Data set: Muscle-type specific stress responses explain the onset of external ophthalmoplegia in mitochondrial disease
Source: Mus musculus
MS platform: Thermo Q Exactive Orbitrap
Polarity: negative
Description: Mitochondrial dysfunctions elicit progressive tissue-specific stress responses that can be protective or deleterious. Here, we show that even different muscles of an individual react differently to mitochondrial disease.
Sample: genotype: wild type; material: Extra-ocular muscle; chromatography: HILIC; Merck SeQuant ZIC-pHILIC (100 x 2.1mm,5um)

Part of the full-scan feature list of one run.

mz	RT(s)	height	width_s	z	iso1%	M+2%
103.041	607	2.7e5	47	-	-	-
157.037	608	3.8e6	14	1	8	-
159.066	608	7.4e5	12	-	-	-
284.268	608	7.0e5	55	-	-	-
479.237	608	6.1e5	9	-	-	-
59.985	608	3.2e5	33	-	-	-
215.093	608	3.2e5	9	-	-	-
299.054	609	7.4e5	10	-	-	-
397.160	609	6.3e5	10	-	-	-
190.036	609	2.5e5	9	-	-	-
181.072	610	1.3e6	17	-	-	-
60.930	610	4.0e5	45	-	-	-
185.082	611	5.2e5	9	-	-	-
143.072	611	2.6e5	31	-	-	-
165.041	613	2.8e6	14	1	12	-
187.061	614	2.9e5	10	-	-	-
300.130	614	2.5e5	5	-	-	-
147.030	615	1.7e6	22	-	-	-
199.171	615	2.4e5	17	-	-	-
94.981	616	8.4e5	59	-	-	-
192.023	616	2.8e5	16	-	-	-
60.942	617	6.3e5	27	-	-	-
61.044	617	6.3e5	14	-	-	-
74.025	617	3.0e5	15	-	-	-
61.031	617	2.8e5	44	-	-	-
126.003	618	4.0e6	5	-	-	-
72.009	618	5.1e5	16	-	-	-
61.056	618	3.5e5	41	-	-	-
429.127	618	2.8e5	7	-	-	-
165.019	621	1.9e6	12	-	-	-
79.957	622	1.1e6	5	-	-	-
61.006	624	5.4e6	7	-	-	-
126.012	624	2.7e6	6	-	-	-
62.013	624	2.7e5	16	-	-	-
60.021	627	3.3e5	91	-	-	-
79.957	629	3.5e6	8	-	-	-
124.002	630	4.2e6	8	-	-	-
749.086	630	3.7e6	14	1	25	-
670.055	630	7.2e5	12	-	-	-
795.072	630	5.7e5	13	-	-	-
252.022	630	5.4e5	15	-	-	-
61.006	631	3.3e6	6	-	-	-
418.027	631	2.9e6	16	-	-	-
596.086	631	1.5e6	12	-	-	-
124.000	631	1.2e6	12	-	-	-
721.103	631	8.4e5	13	-	-	-
55.452	631	6.1e5	15	-	-	-
134.047	631	4.6e5	14	-	-	-
502.050	631	4.0e5	13	-	-	-
125.007	632	5.4e6	19	-	-	-
543.041	632	5.1e6	15	1	18	21
124.003	632	4.8e6	10	-	-	-
124.013	632	2.7e6	12	-	-	-
318.096	632	2.7e6	13	-	-	-
93.973	632	1.8e6	16	-	-	-
293.012	632	1.6e6	15	-	-	-
793.075	632	1.5e6	13	-	-	-
631.142	632	5.7e5	12	-	-	-
61.012	632	4.6e5	17	-	-	-
111.948	632	4.3e5	12	-	-	-
69.343	632	2.8e5	9	-	-	-
374.037	634	4.4e6	17	-	-	-
124.044	634	3.1e6	14	-	-	-
125.963	634	2.5e6	16	-	-	-
171.007	634	1.7e6	12	-	-	-
124.015	634	1.2e6	7	-	-	-
506.125	634	9.5e5	12	-	-	-
124.022	634	8.0e5	19	-	-	-
376.033	634	5.9e5	16	-	-	-
123.000	634	5.5e5	19	-	-	-
59.985	634	3.0e5	7	-	-	-
91.649	634	2.8e5	22	-	-	-
83.495	635	3.7e6	14	-	-	-
501.047	635	3.1e6	16	-	-	-
683.667	635	4.0e5	20	-	-	-
668.058	636	3.3e6	15	1	17	-
125.005	636	3.1e6	16	-	-	-
381.111	636	2.7e6	13	-	-	-
500.054	636	2.3e6	16	-	-	-
626.064	636	1.7e6	15	-	-	-
625.070	636	1.3e6	15	-	-	-
751.083	636	1.1e6	14	-	-	-
250.020	636	9.8e5	16	-	-	-
787.120	636	4.1e5	8	-	-	-
794.078	636	3.7e5	9	-	-	-
197.022	636	3.6e5	6	-	-	-
662.104	637	1.0e6	17	1	34	-
811.592	637	6.0e5	12	-	-	-
61.006	638	5.5e6	8	-	-	-
130.062	638	4.1e6	5	-	-	-
123.972	638	2.8e6	6	-	-	-
124.045	638	2.4e6	7	-	-	-
300.040	638	9.8e5	10	-	-	-
130.051	638	5.2e5	10	-	-	-
150.986	638	3.7e5	8	-	-	-
174.017	639	9.1e5	15	-	-	-
540.053	639	2.9e5	5	-	-	-
630.123	640	3.0e6	8	1	24	-
60.998	640	2.2e6	8	-	-	-
755.140	640	1.4e6	6	-	-	-
